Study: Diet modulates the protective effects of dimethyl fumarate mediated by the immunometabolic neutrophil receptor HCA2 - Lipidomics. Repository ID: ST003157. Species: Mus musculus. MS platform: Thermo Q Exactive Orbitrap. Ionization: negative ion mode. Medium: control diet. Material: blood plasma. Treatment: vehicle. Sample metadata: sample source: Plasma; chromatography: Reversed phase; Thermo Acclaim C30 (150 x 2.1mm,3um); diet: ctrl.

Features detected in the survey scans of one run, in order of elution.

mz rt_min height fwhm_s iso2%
1799.165 12.84 1.5e5 12 -
1144.243 12.84 1.4e5 15 -
1591.242 12.84 1.4e5 16 -
812.582 12.84 1.3e5 23 -
960.558 12.84 1.1e5 28 -
362.167 12.84 1.0e5 110 -
729.556 12.84 1.0e5 15 -
1144.747 12.84 9.0e4 12 -
1824.175 12.89 5.6e5 19 52
1540.168 12.89 5.2e5 12 50
822.583 12.89 5.0e5 19 48
914.614 12.89 3.0e5 22 -
1892.162 12.89 2.9e5 19 57
876.635 12.89 2.9e5 19 -
1608.152 12.89 2.7e5 12 82
849.596 12.89 2.6e5 22 -
2476.801 12.89 2.4e5 13 -
890.570 12.89 2.4e5 26 42
1486.902 12.89 2.3e5 12 -
958.557 12.89 2.2e5 26 -
1676.137 12.89 2.1e5 12 -
982.601 12.89 1.9e5 26 -
1617.254 12.89 1.9e5 12 -
1050.589 12.89 1.6e5 38 -
2612.773 12.89 1.6e5 13 -
1632.215 12.89 1.5e5 12 -
2543.797 12.89 1.5e5 12 -
1839.204 12.89 1.4e5 13 -
1746.147 12.89 1.4e5 12 -
1685.239 12.89 1.3e5 12 -
962.570 12.89 1.2e5 16 -
917.587 12.89 1.1e5 22 -
1962.155 12.89 1.1e5 26 -
1030.557 12.89 1.1e5 26 -
1660.240 12.89 1.0e5 16 -
1027.548 12.89 1.0e5 31 -
1701.216 12.89 9.8e4 22 -
1094.528 12.89 9.5e4 35 -
1906.186 12.89 9.4e4 16 -
1728.228 12.89 8.2e4 16 -
1131.604 12.89 7.0e4 19 -
1975.164 12.89 6.3e4 16 -
1054.565 12.89 5.7e4 39 -
1847.230 12.93 4.7e5 16 60
1666.323 12.93 4.7e5 16 67
847.626 12.93 4.7e5 19 -
836.582 12.93 4.4e5 16 -
832.692 12.93 4.3e5 19 -
869.678 12.93 3.7e5 16 -
870.623 12.93 3.6e5 19 -
1734.310 12.93 3.5e5 16 47
2431.868 12.93 2.9e5 13 -
1915.218 12.93 2.8e5 19 56
1251.794 12.93 2.3e5 13 -
1802.297 12.93 2.2e5 13 59
2498.854 12.93 1.9e5 13 -
937.663 12.93 1.8e5 19 -
846.567 12.93 1.7e5 16 -
2566.836 12.93 1.6e5 13 -
899.688 12.93 1.6e5 13 -
1983.205 12.93 1.6e5 19 67
2703.813 12.93 1.6e5 13 -
832.676 12.93 1.4e5 22 -
913.622 12.93 1.3e5 22 -
2634.826 12.93 1.3e5 13 -
773.534 12.93 1.2e5 19 -
2522.905 12.93 1.2e5 13 -
1773.175 12.93 8.8e4 16 -
1769.207 12.93 8.6e4 22 -
840.574 12.93 8.2e4 19 -
1019.542 12.93 8.0e4 22 -
2626.787 12.93 7.0e4 13 -
1087.532 12.93 5.4e4 22 -
788.562 13.00 2.7e5 10 -
845.635 13.00 2.5e5 13 -
978.542 13.00 2.2e5 22 40
886.599 13.00 2.0e5 13 -
1046.527 13.00 1.7e5 22 44
1001.592 13.00 1.5e5 25 -
872.653 13.00 1.2e5 19 -
1005.655 13.00 1.2e5 19 -
1118.577 13.00 1.2e5 43 -
981.606 13.00 1.2e5 16 -
2029.137 13.00 1.1e5 19 -
1870.289 13.00 1.1e5 13 81
1069.576 13.00 8.7e4 16 -
985.574 13.00 8.0e4 37 -
1115.519 13.00 7.8e4 22 -
1008.625 13.00 7.7e4 19 -
1837.187 13.00 7.3e4 25 -
1783.215 13.00 6.3e4 37 -
1127.611 13.05 4.6e5 25 24
1172.546 13.05 4.4e5 38 22
1195.600 13.05 2.8e5 32 21
1240.533 13.05 2.7e5 41 -
1263.587 13.05 1.6e5 26 -
1026.544 13.05 1.3e5 34 -
1186.566 13.05 1.1e5 41 -
1073.636 13.05 1.1e5 16 -
959.557 13.05 1.0e5 31 -
1051.592 13.05 9.9e4 38 -
940.636 13.05 9.5e4 29 -
2051.187 13.05 9.0e4 25 -
1254.554 13.05 9.0e4 36 -
1053.560 13.05 8.2e4 39 -
1141.627 13.05 7.7e4 15 -
1039.586 13.05 7.4e4 19 -
1162.515 13.05 7.1e4 41 -
786.603 13.05 6.7e4 13 -
2096.122 13.05 6.6e4 16 -
1117.580 13.05 5.7e4 26 -
1012.611 13.05 5.6e4 25 -
1137.568 13.05 4.9e4 13 -
1308.522 13.11 1.4e5 36 -
571.851 13.11 1.4e5 13 -
428.070 13.11 1.3e5 15 -
1331.576 13.11 9.9e4 24 -
1376.509 13.11 8.6e4 38 -
539.788 13.11 7.3e4 13 -
976.630 13.11 4.3e4 15 -
826.645 13.16 4.4e5 15 -
483.798 13.16 3.7e5 15 -
469.782 13.16 3.7e5 15 -
366.870 13.16 2.5e5 15 -
780.638 13.16 2.4e5 15 -
465.788 13.16 2.1e5 9 -
1211.804 13.16 1.6e5 12 -
686.426 13.16 1.5e5 25 -
497.814 13.16 1.5e5 15 -
718.542 13.16 1.4e5 12 -
479.803 13.16 1.3e5 31 -
658.396 13.16 1.3e5 13 -
557.835 13.16 1.1e5 12 -
894.628 13.16 5.6e4 15 -
928.572 13.21 1.8e5 16 -
1548.879 13.21 1.0e5 16 79
996.559 13.21 9.6e4 16 -
1166.803 13.21 7.8e4 12 -
709.556 13.21 7.3e4 12 -
1444.500 13.21 6.2e4 34 -
1647.240 13.21 5.4e4 19 -
1782.210 13.21 4.5e4 13 -
845.613 13.21 4.0e4 16 -
864.538 13.25 4.6e5 13 13
798.605 13.25 4.2e5 20 -
932.526 13.25 3.5e5 15 -
790.601 13.25 2.5e5 13 -
1000.513 13.25 2.1e5 15 -
777.474 13.25 1.6e5 13 -
767.445 13.25 1.5e5 13 -
1068.501 13.25 1.4e5 13 -
1136.486 13.25 1.1e5 15 -
857.615 13.25 7.5e4 41 -
786.525 13.25 6.9e4 13 -
1121.547 13.25 6.4e4 41 -
757.417 13.25 6.1e4 13 -
1204.475 13.25 6.1e4 13 -
1377.511 13.25 5.5e4 26 -
1064.546 13.25 5.4e4 13 -
1714.222 13.25 5.0e4 13 -
1512.487 13.25 4.7e4 28 -
1322.544 13.25 4.7e4 28 -
776.563 13.31 6.9e5 17 -
965.623 13.31 5.8e5 17 17
1033.611 13.31 4.1e5 17 17
1101.598 13.31 3.3e5 19 16
950.614 13.31 3.2e5 17 25
1169.586 13.31 2.2e5 17 -
1018.603 13.31 1.9e5 17 25
1237.573 13.31 1.5e5 17 -
1086.590 13.31 1.5e5 17 25
844.551 13.31 1.4e5 14 -
1305.561 13.31 1.2e5 17 -
1154.578 13.31 1.0e5 17 -
822.609 13.31 9.8e4 14 -
819.620 13.31 8.6e4 13 -
867.634 13.31 8.5e4 32 -
771.578 13.31 7.6e4 17 -
1222.565 13.31 7.1e4 17 -
1373.549 13.31 7.1e4 14 -
1023.581 13.31 7.0e4 27 -
1144.597 13.31 6.6e4 24 -
767.610 13.31 6.3e4 13 -
955.593 13.31 5.9e4 19 -
632.551 13.31 5.7e4 12 -
1441.537 13.31 4.9e4 16 -
980.528 13.31 4.8e4 14 -
911.655 13.31 4.6e4 14 -
916.581 13.31 4.6e4 17 -
1115.619 13.31 4.5e4 12 -
979.645 13.31 4.4e4 13 -
1091.570 13.31 4.2e4 14 -
1183.603 13.31 4.2e4 14 -
812.547 13.37 2.8e5 14 -
880.535 13.37 1.6e5 14 -
948.522 13.37 1.2e5 14 -
1084.497 13.37 5.9e4 13 -
786.649 13.37 5.0e4 11 -
881.681 13.37 4.6e4 15 -
1016.509 13.42 7.5e4 16 -
